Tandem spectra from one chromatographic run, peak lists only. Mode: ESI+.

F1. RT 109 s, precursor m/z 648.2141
strong (>30%): 97.029 153.018 183.029
medium (5-30%): 185.081 249.039 221.044 153.054 263.090 193.049
weak (<5%): 151.039

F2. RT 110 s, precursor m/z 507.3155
strong (>30%): 507.315 205.047
medium (5-30%): 379.268 293.099 307.115 206.054
weak (<5%): 219.063 249.073 380.271 377.205 308.119 218.055 294.103 266.183 489.304

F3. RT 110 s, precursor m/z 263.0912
strong (>30%): 181.086
medium (5-30%): 232.073 166.062 235.097 220.073 248.067 263.091 176.083 81.034 233.044 205.049 64.067 207.101 203.070 175.075 64.071
weak (<5%): 182.089 233.077

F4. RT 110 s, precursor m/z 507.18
strong (>30%): 205.047 307.115 293.099
medium (5-30%): 206.054 379.268 219.062 249.073 218.054
weak (<5%): 294.102 343.112 308.118 344.117 305.099 232.071

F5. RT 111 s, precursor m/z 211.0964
strong (>30%): 137.060
medium (5-30%): 179.070 167.070 151.075 193.086 147.044 119.049
weak (<5%): 149.059 165.091 105.070 123.044 133.065 211.096 138.063 63.975 121.065 63.979 123.081

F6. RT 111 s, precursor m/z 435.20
strong (>30%): 189.091 161.060 207.101 137.060
medium (5-30%): 151.075 153.018 161.096 163.076 227.106 167.069 175.075 181.049 330.145
weak (<5%): 154.021 121.029 123.044 125.060 219.101

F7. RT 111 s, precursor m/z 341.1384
strong (>30%): 137.060 291.101 187.075 189.091
medium (5-30%): 279.101 263.106 114.091 217.086 271.096 175.075 296.104 209.164 231.080 276.077 270.088 323.127 283.096 174.067

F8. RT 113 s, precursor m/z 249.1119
strong (>30%): 249.112 159.080 187.075 131.085 204.078
medium (5-30%): 189.091 161.096 231.101 129.070 171.080 157.065 216.078 199.075 170.072 143.086 145.065 203.070 144.057

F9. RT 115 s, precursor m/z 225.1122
strong (>30%): 151.075 165.091 167.070 193.086
medium (5-30%): 168.078 162.068 225.112 210.089 192.078 150.067 176.083 183.101 153.054 135.081 194.092 152.080
weak (<5%): 182.093 133.065

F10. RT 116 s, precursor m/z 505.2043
strong (>30%): 205.047
medium (5-30%): 505.203 293.099 307.115 217.083 206.051
weak (<5%): 64.060 192.039 204.075 249.074

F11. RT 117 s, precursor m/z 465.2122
strong (>30%): 189.091 161.060 207.101
medium (5-30%): 167.070 303.050 161.096 181.086 190.094 175.075 446.262
weak (<5%): 163.075 162.063 447.264 151.075 285.112 191.070 177.091 208.105

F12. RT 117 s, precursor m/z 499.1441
strong (>30%): 153.018 163.039
medium (5-30%): 167.070 123.044 185.080 171.029 97.029 169.049 109.028 127.039 81.034 85.029 193.049
weak (<5%): 165.055 147.044 153.054 184.073 154.022

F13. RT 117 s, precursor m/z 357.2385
strong (>30%): 114.091
medium (5-30%): 85.065 228.159 208.133 113.060 132.102 96.081 245.186 227.175 190.123
weak (<5%): 207.149 166.123 115.075 69.070 113.108 112.076 115.095

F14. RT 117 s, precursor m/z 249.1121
strong (>30%): 249.112 159.080 187.075 131.085 204.078
medium (5-30%): 189.091 161.096 129.070 231.101 157.065 171.080 216.078 199.075 143.085 173.060 144.057 221.117 198.067

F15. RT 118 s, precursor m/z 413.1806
strong (>30%): 263.107 281.117 203.071 185.060 235.112 253.122 265.122 282.121 264.110 189.091 239.106 241.085 213.090 255.102 291.099
medium (5-30%): 309.113 283.096 237.091

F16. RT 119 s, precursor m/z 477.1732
strong (>30%): 205.047
medium (5-30%): 266.076 477.174 206.051 250.081
weak (<5%): 189.052 279.083 267.083 167.071

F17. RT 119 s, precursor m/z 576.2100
strong (>30%): 576.213
medium (5-30%): 397.126 63.972 443.166 123.044 63.976 444.172 398.128
weak (<5%): 560.186 517.223 429.152 561.191 545.157 249.113 191.031 257.047 445.181 509.332

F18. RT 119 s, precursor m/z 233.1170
strong (>30%): 233.117 201.091 173.096 145.065 158.073
medium (5-30%): 192.078 145.101 169.065 141.070 205.086 143.086 173.060 155.085 117.070 171.081 144.057 218.094 64.014

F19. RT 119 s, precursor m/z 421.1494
strong (>30%): 407.134 389.123 167.070 69.034
medium (5-30%): 283.097 213.091 255.101 241.086 153.054 217.086 421.149 123.044 177.054 225.091 265.086 205.050 185.096 239.107

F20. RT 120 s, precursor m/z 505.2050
strong (>30%): 205.047
medium (5-30%): 505.205 293.099 307.115 206.051
weak (<5%): 217.083 249.073 204.075 249.111 203.068

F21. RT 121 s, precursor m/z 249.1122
strong (>30%): 249.112 159.080 187.075 204.078 131.086
medium (5-30%): 189.091 231.102 161.096 129.070 171.080 157.065 216.078 170.073 199.075 143.085 145.065 173.060 169.076

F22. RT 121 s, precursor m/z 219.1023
strong (>30%): 189.092 219.102 159.081 131.086 174.068 201.092 187.076
medium (5-30%): 141.070 157.065 129.070 169.065 175.076 144.057 186.068 158.073 107.050 190.095 191.107

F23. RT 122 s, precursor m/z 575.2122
strong (>30%): 575.211
medium (5-30%): 397.126 443.166 229.809
weak (<5%): 215.809 456.400 63.061

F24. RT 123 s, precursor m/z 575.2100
strong (>30%): 575.209
medium (5-30%): 443.167 64.900 397.124 64.904
weak (<5%): 167.070 277.851 444.171 398.132 334.700 410.174 76.903

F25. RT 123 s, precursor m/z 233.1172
strong (>30%): 201.091 233.117 173.096 145.065 158.073
medium (5-30%): 145.101 192.078 141.070 169.065 143.086 63.918 173.060 218.094 155.085 117.070 205.086 171.080 186.067

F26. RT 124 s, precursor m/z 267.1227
strong (>30%): 249.112 187.075 159.080
medium (5-30%): 189.091 131.086 161.096 231.102 153.018 204.078 219.101 171.080 250.116 157.065 143.085 97.029 147.081 173.060
weak (<5%): 129.070

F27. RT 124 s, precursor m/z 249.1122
strong (>30%): 249.112 159.080 187.075 204.078 131.086
medium (5-30%): 189.091 161.096 129.070 231.101 157.065 171.080 216.078 199.076 170.072 173.059 141.070 145.065 221.117

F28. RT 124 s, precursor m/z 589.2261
strong (>30%): 589.226
medium (5-30%): 397.122 443.166
weak (<5%): 385.395 333.711 518.506 481.099 204.924 56.934

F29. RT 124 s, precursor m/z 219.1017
strong (>30%): 189.091 174.067 201.091 219.102 131.086 159.080
medium (5-30%): 190.094 157.065 141.070 129.070 175.073 169.065 186.068 202.094 158.072 160.084 170.072 132.089

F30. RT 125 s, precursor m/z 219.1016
strong (>30%): 189.091 174.067 201.091 219.102
medium (5-30%): 159.080 131.086 157.065 141.070 186.067 129.070 169.065 175.075 158.073 190.094
weak (<5%): 191.107 170.072 161.096 137.060

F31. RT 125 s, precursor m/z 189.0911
strong (>30%): 189.091 174.068
medium (5-30%): 129.070 157.065 158.073
weak (<5%): 161.096 131.086 161.060 175.071 128.062 143.085 146.073 65.002 133.101 173.060 171.081 105.070 130.073

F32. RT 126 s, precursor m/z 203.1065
strong (>30%): 203.106 171.080 143.085 175.075
medium (5-30%): 162.067 174.067 188.083 128.062 161.059
weak (<5%): 143.049 172.085 160.052 189.054 176.078 153.070 144.089 187.071 137.060

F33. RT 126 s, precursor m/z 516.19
strong (>30%): 516.192 137.060 177.055
medium (5-30%): 249.112 149.059 151.039 114.092 167.070 187.075 219.102 213.091 178.060 241.085 398.125 321.312 270.311 179.826
weak (<5%): 183.874

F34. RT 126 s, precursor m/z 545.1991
strong (>30%): 545.199
medium (5-30%): 137.060 219.101
weak (<5%): 413.156 189.091 368.074 367.114 187.075 153.018 530.174 351.027 167.070 425.221

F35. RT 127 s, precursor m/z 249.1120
strong (>30%): 249.112 159.080 187.075 204.078 131.085
medium (5-30%): 189.091 161.096 231.101 129.070 157.065 171.080 64.060 216.078 199.075 170.072 221.117 143.085 141.069

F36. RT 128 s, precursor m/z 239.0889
strong (>30%): 239.089 193.086 221.080
weak (<5%): 178.062 194.088 195.102 89.060 59.086 160.084 222.085 162.067

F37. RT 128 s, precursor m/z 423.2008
strong (>30%): 167.070
medium (5-30%): 193.086 161.059 107.049 168.076 163.075 131.049
weak (<5%): 181.085 133.065 187.075 137.059 173.060 145.065 271.058 153.055 201.090

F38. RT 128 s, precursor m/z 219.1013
strong (>30%): 189.090 219.101 174.067 201.090
medium (5-30%): 159.080 131.085 157.064 141.069 169.064 129.070 186.067 175.075 190.094 158.072 191.107 170.072
weak (<5%): 187.074 156.073

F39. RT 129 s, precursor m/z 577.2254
strong (>30%): 577.225
medium (5-30%): 243.084 445.179 123.045
weak (<5%): 189.052 257.045 261.110 562.196 287.055 409.146 51.990 160.070

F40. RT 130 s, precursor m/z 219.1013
strong (>30%): 189.091 174.067 201.091 219.101 159.080 131.085
medium (5-30%): 190.094 157.065 141.070 175.073 129.070 169.064 186.067 202.094 158.072 160.083 170.071 191.107

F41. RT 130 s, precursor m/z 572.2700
strong (>30%): 167.070
medium (5-30%): 193.086 163.075 181.085 161.059
weak (<5%): 131.049 151.075 233.118 201.091 237.112 168.074 107.049 137.059 323.127 187.075 179.070 219.101

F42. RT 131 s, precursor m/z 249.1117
strong (>30%): 249.112 159.080 187.075 204.078 131.085
medium (5-30%): 189.091 161.096 231.101 129.070 171.080 157.065 216.078 199.075 143.085 170.072 64.055 145.065 144.056

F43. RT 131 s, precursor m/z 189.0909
strong (>30%): 189.091 171.080 143.085 105.070 145.101 130.078
medium (5-30%): 161.096 128.062 179.070 147.080 117.070 161.060 187.075 133.065 174.068 133.101 129.070 91.055

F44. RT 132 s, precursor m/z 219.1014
strong (>30%): 189.091 219.101 174.067 201.091
medium (5-30%): 131.085 159.080 157.065 141.070 129.070 175.075 169.065 186.068 158.073 190.094 170.072 191.107
weak (<5%): 161.096 188.083

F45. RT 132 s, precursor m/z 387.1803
strong (>30%): 167.070 193.086 163.075 161.060
medium (5-30%): 181.086 131.049 151.075 133.065 107.049 323.128 187.075 173.060 137.060 263.106 291.101 217.086 295.132 145.065

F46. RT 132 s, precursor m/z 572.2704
strong (>30%): 167.070
medium (5-30%): 193.086 163.075 168.073 181.086 161.060
weak (<5%): 131.049 233.117 107.050 194.089 137.060 187.075 201.091 179.070 219.101 151.075 237.112 133.064

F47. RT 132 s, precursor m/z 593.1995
strong (>30%): 574.365
medium (5-30%): 575.368 243.083
weak (<5%): 464.139 151.039 203.859 498.157 215.867

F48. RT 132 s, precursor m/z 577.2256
strong (>30%): 577.225
medium (5-30%): 243.083 445.184
weak (<5%): 277.927

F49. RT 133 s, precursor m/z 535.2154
strong (>30%): 205.047 293.099 307.115 234.086
medium (5-30%): 247.094 535.214 249.073 219.063 63.922 206.050 218.054
weak (<5%): 294.102 308.118 323.110 233.078 305.098 63.926 189.052

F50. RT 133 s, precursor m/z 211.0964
strong (>30%): 179.070 167.070
medium (5-30%): 123.044 151.075 149.059 180.073 105.070 133.065 121.065 181.086 193.086 211.096
weak (<5%): 137.060 119.049 165.091 150.068 147.044 151.039

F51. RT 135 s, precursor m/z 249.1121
strong (>30%): 249.112 159.080 187.075 131.086 204.078 189.091
medium (5-30%): 161.096 231.101 129.070 171.080 157.065 216.078 199.076 143.086 221.117 170.072 145.065 175.075

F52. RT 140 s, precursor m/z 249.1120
strong (>30%): 249.112 159.080 187.075 204.078 131.086 189.091
medium (5-30%): 129.070 231.101 161.096 157.065 171.080 216.078 145.065 170.072 199.076 143.085 173.060 144.057

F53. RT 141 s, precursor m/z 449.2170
strong (>30%): 177.091 193.086
medium (5-30%): 167.070 195.101 161.059 178.094 267.122 151.075
weak (<5%): 194.089 203.107 133.065

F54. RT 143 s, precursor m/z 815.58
strong (>30%): 815.582
weak (<5%): 357.883 123.002 127.865 197.859 243.791

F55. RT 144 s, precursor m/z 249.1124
strong (>30%): 187.075 219.102 159.080 189.091 131.086 181.086
medium (5-30%): 161.096 173.060 221.117 249.112 217.086 157.065 204.078 129.070 145.065 64.079 231.102 205.085

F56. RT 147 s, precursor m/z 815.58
strong (>30%): 815.581
weak (<5%): 350.830 167.142

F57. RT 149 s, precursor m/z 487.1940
strong (>30%): 412.150 487.194
medium (5-30%): 382.139 394.139 397.125 413.150 114.092 411.140 383.138
weak (<5%): 457.184 379.115 367.115 363.118 381.129 342.245 364.127

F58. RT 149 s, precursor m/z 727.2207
strong (>30%): 167.070
medium (5-30%): 181.085 193.085 557.199 107.049 727.217 217.085
weak (<5%): 376.126 549.133 57.034 407.148 595.184 73.029 353.138 149.060 187.074 231.101 97.028

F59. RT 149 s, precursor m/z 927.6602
strong (>30%): 927.660

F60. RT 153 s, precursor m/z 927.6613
strong (>30%): 927.661

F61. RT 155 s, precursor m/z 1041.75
strong (>30%): 1041.748 1040.746

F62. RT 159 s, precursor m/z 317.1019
strong (>30%): 163.039 137.060 299.091 267.065 257.081 189.091 193.049 151.039
medium (5-30%): 239.070 114.091 165.055 225.055 161.060 125.023 203.070 175.039 211.075 147.044

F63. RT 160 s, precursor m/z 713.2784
strong (>30%): 205.047 425.157
medium (5-30%): 293.099 307.115 412.149 713.277
weak (<5%): 249.073 413.155 305.100 394.138 206.050 397.125 426.160 382.138 323.109 411.140 439.172 218.055

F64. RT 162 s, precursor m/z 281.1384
strong (>30%): 217.122 189.127 171.117 281.138
medium (5-30%): 161.132 199.111 173.132 145.101 147.117 175.112 235.133 177.127 131.085 107.086 93.070 105.070 81.070 193.085

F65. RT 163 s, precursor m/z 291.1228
strong (>30%): 249.112 231.101 291.123
medium (5-30%): 187.075 216.078 159.080 139.039 170.072 189.091 171.080 123.044 204.078 199.075 198.067 161.096 250.115 131.085 147.044

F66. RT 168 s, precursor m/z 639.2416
strong (>30%): 234.086 412.148 639.238 397.125
medium (5-30%): 394.137 382.138 114.091 189.052 261.072 219.063 205.047 413.156 411.141 383.146 425.157 427.133 245.078
weak (<5%): 609.227

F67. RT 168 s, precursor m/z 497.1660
strong (>30%): 195.065
medium (5-30%): 114.091 141.054 335.185 196.069
weak (<5%): 154.062 81.034 209.165 109.028 169.086 96.081

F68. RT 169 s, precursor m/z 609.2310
strong (>30%): 234.086
medium (5-30%): 609.228 412.149 219.062 114.091 397.124 215.068 235.092 189.052
weak (<5%): 382.138 247.093 394.138 367.115

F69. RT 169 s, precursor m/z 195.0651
strong (>30%): 195.065 152.047
medium (5-30%): 139.075 124.052 79.055 167.070 109.065 118.925 185.081 107.049 122.036 90.948 81.070 61.011 96.057
weak (<5%): 136.935 95.049 55.935

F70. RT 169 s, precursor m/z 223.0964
strong (>30%): 205.086 177.091
medium (5-30%): 223.096 206.089
weak (<5%): 195.101 178.094

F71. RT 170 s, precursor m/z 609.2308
strong (>30%): 412.148 234.086 413.153
medium (5-30%): 397.125 394.138 382.136 609.229 114.091 383.143 395.142 379.113 398.128 235.090 411.141 367.115 219.063 364.127 167.070

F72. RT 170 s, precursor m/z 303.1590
strong (>30%): 151.039 303.158 109.101 159.080 151.111
medium (5-30%): 191.070 177.091 179.106 217.085 137.096 97.065 99.081 151.075 285.148 201.090 95.086 267.137 114.091

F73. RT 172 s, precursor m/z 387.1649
strong (>30%): 85.065 57.071 109.029 81.034 141.054 97.029 127.039 69.034 85.029
medium (5-30%): 229.107 165.054 183.065 114.091 231.064 99.044 137.059 145.049 103.039

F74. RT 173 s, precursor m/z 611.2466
strong (>30%): 189.052 203.068 414.165 217.083
medium (5-30%): 413.157 611.246 399.140 383.146 114.092 204.075 234.086 415.171 233.078
weak (<5%): 190.056 369.131 151.039 228.159

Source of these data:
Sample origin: Euphorbiaceae
Instrument: Q-Exactive Plus
Preparation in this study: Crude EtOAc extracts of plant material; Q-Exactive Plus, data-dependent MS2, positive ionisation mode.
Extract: ethyl acetate
Setting: New Caledonia
Method: Q-Exactive Plus, ddMS2, positive mode
Material: plant crude extract
Study: New Caledonian Euphorbiaceae part1
